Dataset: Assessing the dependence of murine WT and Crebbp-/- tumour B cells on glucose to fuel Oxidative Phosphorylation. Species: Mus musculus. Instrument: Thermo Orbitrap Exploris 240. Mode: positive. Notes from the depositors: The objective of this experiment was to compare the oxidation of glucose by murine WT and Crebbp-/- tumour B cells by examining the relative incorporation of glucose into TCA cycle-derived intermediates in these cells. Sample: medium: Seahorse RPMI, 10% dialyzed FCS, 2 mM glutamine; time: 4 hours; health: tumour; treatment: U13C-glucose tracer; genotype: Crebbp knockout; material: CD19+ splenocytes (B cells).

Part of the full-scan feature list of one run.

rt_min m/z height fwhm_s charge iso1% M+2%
7.69 171.113 3.4e6 9 - - -
7.69 445.165 2.5e6 16 1 16 8
7.70 100.076 5.4e6 11 - - -
7.70 217.130 1.6e6 8 1 9 -
7.72 130.050 5.3e6 3 1 5 -
7.73 147.076 5.0e7 4 - - -
7.73 132.077 3.8e6 8 - - -
7.73 169.058 2.1e6 4 - - -
7.75 95.061 1.3e6 9 - - -
7.76 194.118 1.6e6 25 - - -
7.81 169.058 4.7e6 9 1 6 -
7.81 131.053 1.9e6 10 1 11 28
7.83 147.076 1.3e8 9 1 0 1
7.83 148.080 7.6e6 10 1 3 1
7.83 84.045 4.0e6 9 1 4 -
7.83 101.071 1.5e6 9 1 4 -
7.84 358.164 6.6e6 10 1 13 5
7.84 100.076 5.8e6 27 - - -
7.86 212.095 6.3e7 12 - - -
7.86 130.050 3.2e7 6 1 0 1
7.86 171.113 3.3e6 6 - - -
7.90 133.061 7.5e6 9 1 5 1
7.90 156.077 2.0e6 6 - - -
7.92 104.071 4.3e6 5 - - -
7.93 348.071 3.5e6 10 1 12 9
7.93 353.087 1.6e6 9 1 29 11
7.95 559.158 1.8e6 9 1 22 12
7.96 212.095 6.1e7 4 - - -
7.96 171.113 3.1e6 4 - - -
7.98 104.071 1.4e7 4 - - -
8.03 148.060 3.2e6 7 1 11 -
8.03 90.055 1.6e6 7 1 4 -
8.03 95.061 1.2e6 12 - - -
8.04 212.095 6.4e7 5 - - -
8.04 184.073 7.3e6 6 - - -
8.04 87.044 3.2e6 6 1 5 -
8.04 86.060 3.0e6 9 1 4 -
8.06 104.071 2.2e7 5 1 5 1
8.07 308.091 1.3e7 10 1 11 5
8.07 315.159 2.6e6 11 1 14 4
8.09 104.071 2.3e7 9 - - -
8.09 519.179 1.7e6 11 1 20 10
8.10 330.073 2.3e6 14 1 11 4
8.10 112.087 1.8e6 10 - - -
8.12 171.113 3.4e6 6 - - -
8.12 194.118 1.5e6 12 - - -
8.12 118.086 1.1e6 32 1 6 -
8.18 84.045 2.3e6 5 1 8 6
8.18 102.055 1.7e6 3 - - -
8.20 171.113 3.4e6 10 - - -
8.20 106.050 1.3e6 8 - - -
8.21 212.095 1.1e8 10 1 8 5
8.21 148.060 6.2e7 9 1 0 6
8.21 130.050 7.0e6 11 1 8 5
8.21 149.064 5.8e6 9 1 9 23
8.21 102.055 2.0e6 10 1 10 5
8.21 359.148 1.8e6 11 1 19 9
8.21 194.085 1.7e6 30 1 11 -
8.26 151.071 1.2e6 5 - - -
8.27 112.087 2.2e6 11 - - -
8.29 184.073 1.6e8 4 - - -
8.29 423.183 2.2e6 15 - - -
8.36 367.140 4.8e7 7 1 11 2
8.36 100.076 5.6e6 14 - - -
8.36 427.106 4.6e6 7 1 12 4
8.36 184.077 2.9e6 10 - - -
8.36 578.228 2.6e6 6 1 19 -
8.38 206.055 3.3e6 9 1 9 -
8.38 202.078 2.1e6 376 - - -
8.38 389.122 1.7e6 7 1 8 -
8.39 184.073 4.0e8 8 1 0 1
8.39 212.095 9.1e7 12 - - -
8.39 185.077 2.3e7 9 1 2 1
8.39 395.161 2.1e7 11 1 14 5
8.39 194.085 1.8e6 14 - - -
8.39 473.139 1.1e6 13 - - -
8.43 262.051 9.5e6 15 1 5 3
8.46 134.045 1.0e7 5 1 10 -
8.46 171.113 3.4e6 16 - - -
8.47 100.076 5.3e6 8 - - -
8.50 112.087 1.7e6 4 - - -
8.55 104.071 4.0e6 10 - - -
8.58 185.077 2.1e6 8 - - -
8.61 104.071 4.2e6 19 - - -
8.63 194.118 1.6e6 15 - - -
8.63 194.085 1.1e6 11 - - -
8.64 100.076 5.2e6 5 - - -
8.64 445.165 1.8e6 23 1 14 9
8.66 95.061 1.2e6 14 - - -
8.68 234.077 5.4e6 10 1 8 5
8.72 404.161 1.2e6 16 1 33 13
8.75 399.145 3.7e6 16 1 19 6
8.80 234.077 4.9e6 13 - - -
8.82 171.113 3.0e6 6 - - -
8.85 212.095 4.7e7 7 - - -
8.91 104.071 4.8e6 15 - - -
8.91 171.113 3.6e6 11 - - -
8.91 112.087 1.9e6 36 - - -
8.91 95.061 1.5e6 16 - - -
8.91 194.118 1.4e6 7 - - -
8.94 100.076 5.3e6 4 - - -
8.94 239.125 2.9e6 6 1 19 13
8.96 428.037 2.7e6 9 1 12 9
8.96 433.054 1.3e6 9 1 30 12
8.97 236.115 1.1e6 11 1 27 -
8.99 142.026 1.7e6 3 - - -
9.00 212.095 6.5e7 9 - - -
9.02 194.118 1.4e6 4 - - -
9.02 95.061 1.3e6 11 - - -
9.05 142.026 7.0e6 5 1 3 1
9.05 202.078 1.4e6 33 - - -
9.05 194.085 1.3e6 16 - - -
9.07 283.046 5.0e6 7 1 5 1
9.07 353.114 3.4e6 6 1 10 5
9.07 424.065 2.4e6 6 1 7 2
9.08 212.095 7.6e7 6 - - -
9.08 100.076 5.2e6 14 - - -
9.08 171.113 2.9e6 16 - - -
9.08 194.118 1.3e6 15 - - -
9.14 459.903 1.1e6 6 1 5 4
9.16 100.076 5.2e6 6 - - -
9.24 416.861 2.6e6 19 1 5 3
9.27 100.076 5.5e6 6 - - -
9.39 171.113 2.5e6 9 - - -
9.44 212.095 3.7e7 11 - - -
9.54 100.076 5.5e6 20 - - -
9.59 171.113 2.5e6 10 - - -
9.64 212.095 4.7e7 13 - - -
9.64 171.113 2.8e6 5 - - -
9.64 194.118 1.4e6 25 - - -
9.68 104.071 2.2e6 19 - - -
9.73 212.095 5.3e7 4 - - -
9.78 171.113 2.7e6 8 - - -
9.79 508.003 3.6e6 16 1 11 10
9.79 513.020 1.7e6 15 1 30 13
9.81 212.095 6.1e7 5 - - -
9.81 194.085 1.1e6 5 1 9 6
9.82 104.107 1.9e6 11 1 5 -
9.85 202.078 1.4e6 119 - - -
9.88 104.071 2.6e6 18 - - -
9.90 100.076 5.8e6 12 - - -
9.90 171.113 2.7e6 7 - - -
9.90 194.118 1.3e6 30 - - -
10.01 100.076 5.3e6 6 - - -
10.01 112.087 1.5e6 55 - - -
10.09 100.076 5.5e6 8 - - -
10.09 171.113 2.6e6 12 - - -
10.15 104.071 2.6e6 22 - - -
10.15 95.061 1.2e6 42 - - -
10.21 100.076 5.2e6 8 - - -
10.38 212.095 4.8e7 30 - - -
10.38 171.113 2.9e6 33 - - -
10.38 112.087 1.7e6 64 1 7 -
10.38 194.118 1.4e6 64 - - -
10.46 100.076 5.7e6 42 - - -
10.46 710.078 1.2e6 55 - - -
10.49 709.935 1.3e6 55 - - -
10.52 104.071 2.8e6 15 - - -
10.74 212.095 4.5e7 34 - - -
10.74 104.071 2.9e6 11 - - -
10.74 171.113 2.8e6 34 - - -
10.74 95.061 1.3e6 66 - - -
10.98 189.160 1.1e6 9 1 9 -
11.07 104.071 2.8e6 7 - - -
11.20 104.071 2.9e6 18 - - -
11.21 234.077 2.3e6 76 - - -
11.28 100.076 5.5e6 4 - - -
11.36 171.113 2.6e6 26 - - -
11.36 95.061 1.1e6 26 - - -
11.37 212.095 4.0e7 26 - - -
11.37 194.118 1.2e6 100 - - -
11.45 104.071 2.9e6 25 - - -
11.76 104.071 2.7e6 5 - - -
11.76 171.113 2.4e6 23 - - -
11.76 95.061 1.2e6 14 - - -
11.85 100.076 5.4e6 12 - - -
11.92 104.071 2.8e6 9 - - -
11.98 104.071 2.7e6 12 - - -
12.13 212.095 4.0e7 51 - - -
12.13 104.071 2.5e6 6 - - -
12.13 171.113 2.4e6 20 - - -
12.26 104.071 2.5e6 9 - - -
12.47 171.113 2.3e6 7 - - -
12.53 176.122 3.4e6 9 1 3 -
12.55 202.078 1.4e6 215 - - -
12.56 100.076 5.9e6 4 - - -
12.56 112.087 1.5e6 79 - - -
12.58 175.119 4.8e7 13 1 7 -
12.58 386.207 4.0e6 13 1 13 4
12.60 212.095 4.2e7 13 - - -
12.64 171.113 2.3e6 10 - - -
12.69 100.076 6.0e6 10 - - -
12.76 171.113 2.4e6 5 - - -
12.79 104.071 2.1e6 17 - - -
12.79 95.061 1.2e6 60 - - -
12.85 100.076 5.7e6 4 - - -
12.89 212.095 4.1e7 10 - - -
12.89 171.113 2.4e6 10 - - -
12.90 104.071 2.2e6 13 - - -
12.93 100.076 5.8e6 10 - - -
13.02 194.118 1.2e6 13 - - -
13.06 212.095 4.0e7 7 - - -
13.06 100.076 5.7e6 9 - - -
13.13 234.077 3.3e6 113 - - -
13.19 100.076 5.8e6 9 - - -
13.21 212.095 3.9e7 7 - - -
13.21 234.077 3.3e6 5 - - -
13.21 95.061 1.1e6 5 - - -
13.21 194.118 1.1e6 5 - - -
13.23 112.087 1.5e6 12 - - -
13.26 194.118 1.2e6 7 - - -
13.33 212.095 3.7e7 5 - - -
13.33 100.076 5.7e6 6 - - -
13.33 234.077 3.3e6 7 - - -
13.33 171.113 2.3e6 25 - - -
13.33 95.061 1.1e6 7 - - -
13.42 212.095 3.7e7 7 - - -
13.44 95.061 1.1e6 7 - - -
13.47 194.118 1.1e6 19 - - -
13.55 112.087 1.6e6 80 - - -
13.57 212.095 3.8e7 13 - - -
13.57 95.061 1.1e6 8 - - -
13.60 100.076 6.1e6 15 - - -
13.74 212.095 3.8e7 6 - - -
13.74 104.071 1.9e6 6 - - -
13.76 95.061 1.1e6 10 - - -
13.84 171.113 2.2e6 21 - - -
13.86 194.118 1.1e6 16 - - -
13.87 95.061 1.1e6 9 - - -
13.97 100.076 5.8e6 7 - - -
14.02 100.076 6.2e6 15 - - -
14.14 212.095 4.6e7 25 - - -
14.14 171.113 2.4e6 10 - - -
14.14 214.091 2.1e6 92 - - -
14.14 194.118 1.3e6 37 - - -
14.25 171.113 2.1e6 6 - - -
14.30 100.076 6.0e6 12 - - -
14.43 212.095 3.8e7 5 - - -
14.43 171.113 2.1e6 5 - - -
14.50 171.113 2.0e6 8 - - -
14.50 95.061 1.1e6 19 - - -
14.51 212.095 3.8e7 5 - - -
14.51 234.077 3.9e6 72 - - -
14.53 100.076 5.9e6 11 - - -
14.58 212.095 3.7e7 12 - - -
14.58 171.113 2.0e6 6 - - -
14.59 194.118 1.1e6 4 - - -
14.64 95.061 1.1e6 7 - - -
14.66 100.076 5.9e6 6 - - -
14.66 234.077 4.0e6 8 - - -
14.72 171.113 1.9e6 6 - - -
14.72 112.087 1.4e6 34 - - -
14.77 171.113 1.9e6 7 - - -
14.79 194.118 1.1e6 15 - - -
14.80 128.954 1.2e6 4 - - -
14.84 234.918 1.2e6 5 - - -
14.88 171.113 1.8e6 7 - - -
14.91 128.954 2.9e6 7 - - -
14.91 234.918 2.8e6 5 - - -
14.95 95.061 1.1e6 27 - - -
15.02 128.954 4.1e7 4 - - -
15.02 168.946 1.5e7 4 - - -
15.02 208.939 1.3e6 4 - - -
15.05 100.076 6.2e6 14 - - -
15.13 128.954 9.8e7 5 - - -
15.14 694.848 3.2e6 11 - - -
15.14 738.812 2.9e6 11 1 10 5
15.16 128.954 1.0e8 8 - - -
15.16 318.900 2.1e7 13 1 4 2
15.16 526.884 8.7e6 12 1 8 5
15.16 548.866 6.9e6 12 1 7 4
15.16 296.918 6.7e6 14 1 4 2
15.16 716.830 6.7e6 11 1 9 4
15.16 380.901 5.9e6 13 1 5 -
15.16 508.847 5.1e6 11 1 6 4
15.16 486.839 5.1e6 11 1 5 2
15.16 800.813 4.7e6 11 1 12 6
15.16 530.829 3.3e6 10 1 9 3
15.16 610.866 3.0e6 12 1 8 6
15.16 358.893 3.0e6 12 1 5 3
15.16 202.078 1.9e6 62 - - -
15.16 842.804 1.4e6 11 1 16 -
15.16 853.795 1.1e6 11 1 18 -
15.17 234.918 9.5e7 14 1 2 1
15.17 274.910 6.5e7 13 1 2 2
15.17 168.946 4.5e7 11 - - -
15.17 340.882 3.2e7 13 1 4 2
15.17 380.875 1.6e7 12 1 4 2
15.17 402.883 1.4e7 12 1 5 -
15.17 424.865 1.2e7 12 1 4 3
15.17 446.847 1.2e7 11 1 5 3
15.17 486.865 9.1e6 12 1 8 4
15.17 570.847 6.8e6 11 1 9 4
15.17 632.848 6.8e6 12 1 10 5
15.17 464.883 6.7e6 13 1 6 4
15.17 252.928 5.5e6 14 1 3 2
15.17 654.830 5.3e6 11 1 10 6
15.17 208.939 5.3e6 13 1 2 1
15.17 552.811 4.1e6 11 1 6 3
15.17 592.829 4.0e6 11 1 8 6
15.17 676.812 3.5e6 11 1 12 5
15.17 614.811 2.8e6 11 1 6 4
15.17 884.795 2.5e6 11 1 13 6
15.17 822.795 2.2e6 11 1 16 5
15.17 698.794 1.9e6 11 - - -
15.17 636.793 1.8e6 10 1 7 7
15.17 758.821 1.6e6 10 1 13 -
15.17 769.812 1.3e6 10 1 14 -
15.17 674.839 1.3e6 9 - - -
15.17 592.805 1.2e6 12 - - -
15.17 685.830 1.1e6 12 - - -
15.17 314.903 1.1e6 12 - - -
15.19 128.954 1.0e8 4 1 1 1
15.19 778.831 2.4e6 11 1 11 8
15.19 727.821 1.5e6 10 - - -
15.19 811.804 1.5e6 9 1 15 -
15.27 128.954 7.9e7 5 - - -
15.31 100.076 6.4e6 6 - - -
15.33 128.954 4.2e7 5 - - -
15.36 100.076 6.2e6 7 - - -
15.39 112.087 1.4e6 174 - - -
15.39 95.061 1.1e6 16 - - -
15.44 250.892 1.5e6 9 1 3 7
15.45 212.095 1.7e7 13 - - -
15.45 171.113 1.5e6 17 - - -
15.45 184.920 1.1e6 8 - - -
15.47 160.901 3.0e6 4 - - -
15.47 144.927 2.7e6 12 1 1 8
15.48 94.930 1.7e6 4 - - -
15.50 266.866 1.1e6 10 1 3 15
15.53 78.956 1.7e6 13 - - -
15.53 282.840 1.1e6 17 - - -
15.55 160.901 4.6e6 8 1 1 1
15.56 94.930 3.4e6 6 - - -
15.58 176.875 3.5e6 7 1 1 22
15.64 100.076 6.4e6 8 - - -
15.65 250.051 4.3e6 43 1 8 6
15.75 100.076 6.2e6 4 - - -
15.85 212.095 2.7e7 24 - - -
15.85 171.113 1.8e6 25 - - -
15.86 194.118 1.1e6 11 - - -
16.00 100.076 6.2e6 6 - - -
16.11 212.095 3.5e7 15 - - -
16.11 171.113 1.9e6 14 - - -
16.16 171.113 1.9e6 3 - - -
16.56 100.076 6.5e6 9 1 6 -
16.56 171.113 2.0e6 22 - - -
16.56 194.118 1.1e6 21 - - -
16.66 100.076 6.7e6 11 - - -
16.68 212.095 4.7e7 38 - - -
16.68 171.113 2.4e6 7 1 9 -
16.71 104.071 1.3e6 67 - - -
16.94 171.113 2.2e6 16 - - -
17.03 171.113 2.1e6 9 - - -
17.03 445.165 1.1e6 118 - - -
17.11 212.095 4.9e7 22 - - -
17.11 194.085 1.2e6 9 - - -
17.12 100.076 6.8e6 32 - - -
17.19 234.077 4.9e6 105 - - -
17.31 171.113 2.2e6 15 - - -
17.36 212.095 5.2e7 15 - - -
17.36 104.071 1.4e6 15 - - -
17.36 194.085 1.2e6 15 - - -
17.41 100.076 6.9e6 5 - - -
17.44 171.113 2.2e6 9 - - -
17.64 212.095 5.8e7 17 - - -
17.65 100.076 7.0e6 21 1 6 -
17.69 171.113 2.2e6 11 - - -
17.69 104.071 1.3e6 19 - - -
17.70 212.095 5.9e7 6 - - -
17.70 234.077 4.2e6 44 - - -
17.70 214.091 2.9e6 202 - - -
17.80 194.085 1.4e6 31 - - -
17.82 100.076 6.8e6 5 - - -
17.82 171.113 2.2e6 11 - - -
17.83 213.098 4.5e6 204 - - -
17.88 202.078 1.4e6 268 - - -
17.92 194.085 1.3e6 3 1 9 -
17.95 194.085 1.3e6 4 1 9 -
17.96 104.071 1.3e6 17 - - -
18.03 212.095 5.8e7 10 - - -
18.03 100.076 7.0e6 13 - - -
18.03 171.113 2.2e6 10 - - -
18.10 212.095 5.7e7 5 - - -
18.10 171.113 2.3e6 5 - - -
18.16 100.076 6.8e6 5 - - -
18.18 212.095 5.7e7 9 - - -
18.21 171.113 2.2e6 8 - - -
18.21 194.085 1.2e6 8 - - -
18.26 104.071 1.3e6 9 - - -
18.31 100.076 7.0e6 14 1 6 -
18.33 212.095 5.7e7 6 - - -
18.34 171.113 2.2e6 12 - - -
18.36 104.071 1.3e6 5 - - -
18.41 212.095 5.3e7 50 - - -
18.41 194.085 1.2e6 6 - - -
18.43 100.076 7.1e6 7 - - -
18.49 100.076 6.8e6 4 1 5 -
18.54 104.071 1.2e6 13 - - -
18.56 171.113 2.1e6 18 - - -
